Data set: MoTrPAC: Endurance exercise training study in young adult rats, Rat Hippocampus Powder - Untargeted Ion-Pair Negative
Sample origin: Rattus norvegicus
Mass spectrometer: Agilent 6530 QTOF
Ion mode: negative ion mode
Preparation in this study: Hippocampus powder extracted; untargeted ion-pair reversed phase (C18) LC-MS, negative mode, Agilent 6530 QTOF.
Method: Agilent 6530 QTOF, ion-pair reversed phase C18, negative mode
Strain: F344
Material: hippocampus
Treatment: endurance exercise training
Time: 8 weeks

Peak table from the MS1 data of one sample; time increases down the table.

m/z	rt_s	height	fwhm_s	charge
319.077	108	1.7e3	6	-
477.066	108	1.3e3	8	-
559.066	108	1.2e3	7	-
485.004	109	1.0e3	5	-
61.989	109	1.0e3	13	-
230.047	110	2.6e3	6	-
388.036	110	1.5e3	9	-
470.039	110	1.4e3	9	-
563.998	110	1.3e3	14	-
488.014	110	1.3e3	10	-
306.033	110	1.1e3	11	-
141.017	111	2.7e3	8	-
576.946	111	1.2e3	13	-
464.020	111	1.0e3	11	-
552.041	111	1.0e3	10	-
982.993	112	2.1e3	49	-
940.003	112	1.7e3	28	-
222.081	112	1.0e3	16	-
556.972	113	2.2e3	9	-
463.013	113	1.7e3	21	-
478.985	113	1.1e3	7	-
562.988	116	1.2e3	24	-
1051.945	116	1.2e3	12	1
217.003	119	2.5e3	20	-
1038.933	119	1.8e3	30	-
220.009	119	1.7e3	11	-
638.973	119	1.3e3	19	-
590.938	119	1.1e3	11	-
490.964	120	1.7e3	10	-
315.002	120	1.5e3	10	-
375.052	120	1.5e3	10	-
414.978	120	1.3e3	11	-
250.973	120	1.1e3	11	-
527.053	120	9.9e2	7	-
293.052	121	3.6e3	10	-
397.008	121	3.5e3	10	-
234.958	121	2.9e3	7	-
479.007	121	2.3e3	10	-
572.970	121	1.8e3	10	-
473.020	121	1.5e3	9	-
375.020	121	1.5e3	10	-
490.993	121	1.4e3	7	-
561.005	121	1.3e3	11	-
533.040	122	2.0e3	7	-
451.041	122	1.9e3	9	-
457.003	122	1.4e3	6	-
609.059	122	1.4e3	4	-
538.999	122	1.2e3	6	-
381.011	122	1.2e3	19	-
654.964	122	1.1e3	12	-
580.990	122	1.1e3	9	-
640.972	122	9.8e2	12	-
474.970	123	1.8e3	17	-
321.019	123	1.6e3	9	-
480.985	123	1.4e3	29	-
554.996	123	1.3e3	6	-
498.980	123	1.2e3	6	-
1051.950	123	1.1e3	31	-
299.005	123	1.0e3	20	-
674.949	123	1.0e3	6	-
545.015	124	1.4e3	23	-
720.979	124	1.3e3	9	-
374.992	127	1.4e3	19	-
236.004	128	1.4e3	10	-
250.951	129	1.9e3	10	-
612.187	129	1.2e3	7	-
420.058	129	1.2e3	11	-
617.117	129	1.1e3	7	-
497.151	129	1.1e3	9	-
409.128	130	2.6e3	8	-
152.029	130	1.7e3	11	-
568.225	130	1.3e3	6	-
580.166	130	1.3e3	8	-
573.134	130	1.3e3	10	-
583.142	130	9.9e2	10	-
551.138	130	9.9e2	6	-
480.202	131	1.9e3	7	-
486.221	131	1.6e3	7	-
354.082	131	1.5e3	7	-
598.135	131	1.3e3	7	-
415.147	131	1.2e3	10	-
338.056	131	1.2e3	10	-
304.103	131	1.1e3	6	-
507.159	131	1.0e3	5	-
333.144	132	2.3e3	6	-
530.189	132	1.7e3	7	-
644.212	132	1.3e3	5	-
513.113	132	1.2e3	9	-
694.192	132	9.9e2	4	-
491.132	133	2.0e3	12	-
529.176	133	1.9e3	18	-
562.206	133	1.8e3	6	-
436.243	133	1.2e3	5	-
616.091	133	1.2e3	11	-
325.041	134	2.1e3	9	-
623.132	134	1.4e3	25	-
452.083	135	2.8e3	10	-
216.854	136	2.0e3	19	-
470.055	136	1.3e3	29	-
628.043	137	1.6e3	30	-
983.002	137	1.5e3	8	-
552.057	137	1.4e3	31	-
634.062	137	1.2e3	9	-
710.047	137	1.2e3	13	-
376.098	137	1.2e3	25	-
130.945	138	3.0e3	21	-
556.972	138	1.1e3	5	-
370.080	139	2.4e3	22	-
599.141	139	1.6e3	12	-
424.137	140	3.1e3	8	-
605.159	140	1.7e3	14	-
459.125	140	1.6e3	14	-
570.142	140	1.6e3	7	-
417.074	140	1.5e3	13	-
342.987	140	1.5e3	14	-
458.101	140	1.4e3	19	-
610.202	140	1.2e3	6	-
441.153	141	4.3e3	9	-
359.150	141	3.8e3	10	-
523.156	141	2.6e3	22	-
541.129	141	2.4e3	12	-
212.091	141	2.3e3	24	-
665.301	141	2.1e3	6	-
612.201	141	2.0e3	10	-
689.294	141	1.5e3	4	-
412.112	141	1.4e3	11	-
576.158	141	1.3e3	9	-
765.276	141	1.2e3	6	-
694.205	141	1.2e3	12	-
663.181	141	1.1e3	9	-
583.151	141	1.1e3	8	-
114.934	141	1.1e3	20	-
770.186	141	1.0e3	11	-
436.242	142	5.0e3	7	-
512.226	142	4.7e3	7	1
702.293	142	3.8e3	7	1
518.245	142	3.4e3	8	-
594.229	142	3.3e3	9	-
589.318	142	3.2e3	7	-
631.219	142	3.0e3	10	-
558.164	142	3.0e3	9	-
289.184	142	3.0e3	8	-
365.168	142	2.7e3	10	-
643.173	142	2.7e3	11	-
555.234	142	2.6e3	9	-
662.187	142	2.3e3	9	-
110.025	142	2.2e3	11	-
530.197	142	2.2e3	8	-
720.265	142	2.2e3	7	-
583.299	142	2.1e3	7	-
600.249	142	2.0e3	10	-
448.195	142	2.0e3	5	-
564.181	142	1.9e3	7	-
607.292	142	1.7e3	4	-
683.274	142	1.7e3	5	-
849.351	142	1.6e3	4	-
559.159	142	1.6e3	10	-
565.182	142	1.5e3	7	-
524.264	142	1.5e3	7	-
716.240	142	1.5e3	7	-
536.220	142	1.4e3	4	-
855.368	142	1.3e3	6	-
784.294	142	1.3e3	8	-
588.212	142	1.3e3	5	-
517.136	142	1.2e3	7	-
676.137	142	1.2e3	8	-
718.252	142	1.1e3	8	-
873.343	142	1.1e3	6	-
484.162	142	1.1e3	8	-
325.985	142	1.0e3	9	-
747.306	142	1.0e3	5	-
802.269	142	1.0e3	8	-
534.220	142	1.0e3	4	-
549.215	143	4.9e3	10	1
430.223	143	4.1e3	7	-
625.200	143	4.1e3	10	1
696.274	143	3.4e3	8	1
130.088	143	3.3e3	8	-
447.172	143	3.0e3	11	-
567.190	143	2.9e3	7	-
671.322	143	2.4e3	6	-
442.262	143	2.3e3	6	-
701.094	143	2.2e3	10	-
365.170	143	2.1e3	10	-
778.275	143	2.1e3	8	-
572.101	143	1.9e3	15	-
796.248	143	1.9e3	8	-
595.338	143	1.7e3	4	-
827.218	143	1.7e3	8	-
569.185	143	1.5e3	5	-
601.270	143	1.5e3	5	-
676.233	143	1.5e3	9	-
725.174	143	1.4e3	12	-
645.171	143	1.4e3	9	-
674.144	143	1.3e3	10	-
543.126	143	1.3e3	11	-
454.216	143	1.3e3	5	-
688.187	143	1.2e3	7	-
681.138	143	1.2e3	16	-
809.246	143	1.1e3	9	-
